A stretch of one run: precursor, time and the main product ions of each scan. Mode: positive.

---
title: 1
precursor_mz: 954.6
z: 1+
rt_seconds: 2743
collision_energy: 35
mz: [395.2, 503.5, 570.6, 595.3, 613.5, 698.5, 721.5, 829.3, 864.5, 872.7, 935.4, 937.1, 937.8, 945.8]
intensity: [24, 19, 42, 36, 100, 30, 42, 22, 42, 28, 33, 27, 19, 35]

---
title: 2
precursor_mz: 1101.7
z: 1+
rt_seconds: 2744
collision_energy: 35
mz: [339.2, 485.3, 486.3, 504.3, 598.4, 607.3, 647.3, 665.3, 891.4, 892.3, 970.6, 988.6, 1043.5, 1083.6]
intensity: [6, 26, 7, 5, 3, 8, 32, 100, 6, 6, 7, 4, 15, 30]

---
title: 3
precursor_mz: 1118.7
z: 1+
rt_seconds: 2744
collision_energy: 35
mz: [477.6, 588.5, 762.8, 763.6, 764.7, 877.9, 989.7, 998.7, 1000.2, 1007.7, 1008.5, 1029.5, 1091.4, 1101.8]
intensity: [71, 72, 31, 65, 100, 29, 28, 54, 29, 70, 76, 27, 32, 49]

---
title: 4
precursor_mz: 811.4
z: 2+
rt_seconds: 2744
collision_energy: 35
mz: [666.2, 679.8, 680.5, 722.8, 736.4, 737.0, 788.2, 789.1, 793.6, 1065.5, 1066.5, 1164.6, 1165.6, 1221.6]
intensity: [14, 28, 49, 19, 53, 100, 23, 12, 12, 9, 7, 15, 20, 7]

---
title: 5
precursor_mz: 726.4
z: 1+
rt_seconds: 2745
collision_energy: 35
mz: [367.3, 560.1, 563.3, 585.4, 608.4, 609.4, 613.3, 614.4, 625.3, 626.8, 627.7, 637.4, 707.7, 708.5]
intensity: [10, 7, 6, 16, 30, 100, 26, 8, 7, 9, 13, 8, 32, 7]

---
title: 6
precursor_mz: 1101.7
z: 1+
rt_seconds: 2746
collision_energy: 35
mz: [339.2, 391.2, 485.3, 486.2, 504.2, 607.2, 647.2, 665.2, 891.5, 892.5, 970.5, 988.5, 1043.4, 1083.6]
intensity: [7, 4, 21, 7, 5, 13, 26, 100, 9, 5, 5, 6, 16, 34]

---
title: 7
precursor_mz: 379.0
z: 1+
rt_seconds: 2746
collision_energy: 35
mz: [310.0, 311.0]
intensity: [33, 100]

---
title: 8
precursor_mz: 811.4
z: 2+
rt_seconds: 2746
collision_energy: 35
mz: [666.1, 680.2, 680.9, 722.7, 727.7, 736.7, 737.6, 787.8, 788.6, 793.2, 1065.6, 1164.6, 1165.6, 1222.6]
intensity: [12, 45, 10, 12, 5, 100, 23, 6, 17, 7, 6, 12, 13, 6]

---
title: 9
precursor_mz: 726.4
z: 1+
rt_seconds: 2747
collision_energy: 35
mz: [382.6, 469.2, 485.4, 486.9, 564.2, 584.3, 608.3, 609.4, 627.3, 628.6, 658.0, 666.4, 680.3, 708.2]
intensity: [13, 12, 7, 10, 5, 13, 56, 100, 5, 14, 6, 7, 13, 18]

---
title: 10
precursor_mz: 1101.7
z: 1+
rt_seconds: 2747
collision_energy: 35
mz: [339.3, 391.5, 485.3, 486.4, 504.2, 598.4, 607.4, 647.3, 665.3, 891.3, 892.3, 970.5, 1043.5, 1083.7]
intensity: [7, 4, 16, 11, 6, 4, 9, 30, 100, 9, 9, 7, 24, 37]

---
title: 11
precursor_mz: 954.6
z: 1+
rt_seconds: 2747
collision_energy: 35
mz: [297.3, 331.2, 333.4, 403.2, 448.4, 497.2, 521.5, 613.5, 742.2, 774.7, 830.5, 894.8, 936.5, 937.9]
intensity: [14, 9, 14, 10, 11, 10, 10, 100, 8, 13, 9, 8, 11, 47]

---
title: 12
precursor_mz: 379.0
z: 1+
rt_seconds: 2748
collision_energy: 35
mz: [310.1, 310.9]
intensity: [42, 100]

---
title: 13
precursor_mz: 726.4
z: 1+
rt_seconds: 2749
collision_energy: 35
mz: [257.5, 279.2, 305.3, 368.4, 469.4, 608.4, 609.4, 613.8, 622.6, 641.3, 673.0, 707.4, 708.4, 709.7]
intensity: [3, 11, 4, 3, 9, 32, 100, 5, 3, 6, 3, 8, 6, 4]

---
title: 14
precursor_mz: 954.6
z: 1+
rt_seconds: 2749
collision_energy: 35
mz: [478.1, 503.1, 511.4, 595.3, 613.5, 683.2, 697.2, 699.5, 757.6, 791.4, 845.4, 868.2, 872.6, 937.8]
intensity: [22, 18, 24, 21, 100, 19, 32, 39, 23, 25, 17, 16, 64, 32]

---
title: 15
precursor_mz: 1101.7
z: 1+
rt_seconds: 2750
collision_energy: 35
mz: [339.2, 485.3, 486.2, 607.2, 632.3, 647.3, 665.3, 745.4, 891.4, 892.4, 970.5, 988.6, 1043.4, 1083.6]
intensity: [6, 30, 9, 8, 4, 27, 100, 4, 8, 5, 9, 4, 16, 33]

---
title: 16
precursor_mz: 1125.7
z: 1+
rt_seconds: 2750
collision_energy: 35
mz: [864.6, 899.6, 994.7, 995.7, 996.6, 1038.7, 1039.7, 1062.7, 1066.6, 1067.6, 1096.7, 1097.7, 1106.7, 1107.8]
intensity: [2, 1, 1, 7, 4, 3, 2, 1, 100, 54, 4, 2, 23, 15]

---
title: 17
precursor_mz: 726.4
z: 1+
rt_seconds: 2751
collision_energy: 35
mz: [351.4, 424.5, 490.4, 529.3, 542.2, 563.0, 585.4, 607.9, 609.2, 611.5, 613.4, 627.5, 690.2, 708.1]
intensity: [7, 7, 8, 8, 6, 5, 9, 33, 100, 9, 5, 15, 11, 7]

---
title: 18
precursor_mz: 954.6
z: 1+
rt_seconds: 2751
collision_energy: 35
mz: [433.1, 463.5, 501.6, 589.4, 595.6, 613.5, 697.5, 699.4, 786.1, 823.5, 884.9, 894.7, 936.8, 937.7]
intensity: [10, 13, 15, 10, 42, 100, 15, 9, 13, 12, 11, 17, 20, 21]

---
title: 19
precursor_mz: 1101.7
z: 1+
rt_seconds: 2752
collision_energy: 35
mz: [339.2, 485.2, 486.2, 504.3, 607.3, 632.3, 647.3, 665.3, 891.3, 892.3, 970.6, 988.4, 1043.5, 1083.7]
intensity: [7, 14, 8, 6, 6, 5, 31, 100, 6, 7, 6, 4, 20, 27]

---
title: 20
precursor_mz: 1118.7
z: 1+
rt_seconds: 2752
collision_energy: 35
mz: [413.4, 718.6, 875.8, 888.1, 910.6, 948.7, 962.9, 983.8, 1000.5, 1008.8, 1023.6, 1047.8, 1060.6, 1091.8]
intensity: [17, 14, 12, 29, 27, 60, 100, 11, 29, 73, 58, 15, 14, 97]

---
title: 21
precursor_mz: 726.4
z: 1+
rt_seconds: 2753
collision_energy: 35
mz: [242.2, 444.0, 465.3, 475.1, 513.6, 518.5, 563.3, 596.1, 608.1, 609.3, 627.5, 680.7, 707.7, 726.4]
intensity: [13, 6, 7, 11, 8, 5, 8, 13, 79, 100, 7, 5, 9, 4]

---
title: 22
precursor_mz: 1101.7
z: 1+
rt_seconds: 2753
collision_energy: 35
mz: [339.2, 485.3, 486.2, 504.3, 607.3, 647.3, 665.3, 745.5, 891.4, 892.3, 970.5, 988.5, 1043.3, 1083.6]
intensity: [6, 17, 13, 6, 12, 29, 100, 5, 10, 6, 7, 5, 15, 34]

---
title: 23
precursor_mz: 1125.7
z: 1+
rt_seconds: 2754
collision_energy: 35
mz: [864.5, 899.6, 995.6, 996.7, 1038.7, 1039.8, 1062.8, 1066.0, 1066.7, 1067.7, 1096.6, 1097.7, 1106.7, 1107.7]
intensity: [3, 2, 6, 5, 3, 3, 2, 12, 100, 71, 5, 3, 26, 19]

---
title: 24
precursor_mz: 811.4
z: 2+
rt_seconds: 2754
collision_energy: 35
mz: [665.9, 666.6, 680.1, 680.9, 722.7, 736.4, 737.0, 788.2, 793.5, 801.7, 1065.6, 1164.5, 1165.6, 1221.6]
intensity: [10, 14, 85, 18, 20, 98, 100, 28, 9, 9, 13, 27, 18, 11]

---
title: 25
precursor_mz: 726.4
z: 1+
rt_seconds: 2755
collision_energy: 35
mz: [319.4, 360.2, 562.8, 585.1, 594.4, 608.3, 609.5, 613.3, 626.4, 640.6, 642.4, 690.2, 707.3, 708.6]
intensity: [11, 7, 7, 8, 6, 60, 100, 12, 13, 6, 6, 15, 38, 39]

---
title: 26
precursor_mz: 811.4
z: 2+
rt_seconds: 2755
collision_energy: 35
mz: [666.5, 679.8, 680.5, 722.7, 736.6, 737.4, 788.2, 789.0, 793.2, 794.0, 1066.5, 1164.5, 1165.6, 1222.6]
intensity: [11, 18, 32, 12, 100, 22, 18, 6, 7, 6, 6, 15, 12, 6]

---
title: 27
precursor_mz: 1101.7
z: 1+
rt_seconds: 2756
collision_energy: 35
mz: [339.1, 485.3, 486.4, 607.2, 632.3, 647.3, 665.2, 891.5, 892.4, 970.5, 1042.9, 1043.6, 1083.1, 1083.7]
intensity: [6, 24, 8, 10, 6, 33, 100, 7, 7, 8, 5, 15, 5, 25]

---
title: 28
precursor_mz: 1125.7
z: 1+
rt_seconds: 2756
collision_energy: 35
mz: [864.5, 995.0, 995.7, 996.6, 1038.7, 1039.7, 1062.8, 1066.0, 1066.6, 1067.6, 1096.6, 1097.7, 1106.6, 1107.8]
intensity: [2, 2, 7, 7, 3, 4, 2, 13, 98, 100, 5, 4, 23, 22]

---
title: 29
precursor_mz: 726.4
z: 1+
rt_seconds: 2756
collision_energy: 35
mz: [347.2, 523.4, 553.9, 585.5, 595.4, 608.4, 609.3, 613.6, 632.5, 654.6, 668.5, 680.2, 683.4, 708.7]
intensity: [8, 9, 5, 10, 6, 70, 100, 14, 6, 5, 6, 9, 9, 10]

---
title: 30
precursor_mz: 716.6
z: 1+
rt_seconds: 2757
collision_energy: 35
mz: [265.2, 281.3, 341.2, 371.2, 429.1, 478.0, 536.5, 554.5, 575.6, 698.6, 699.4]
intensity: [2, 2, 1, 2, 5, 2, 6, 100, 2, 2, 1]
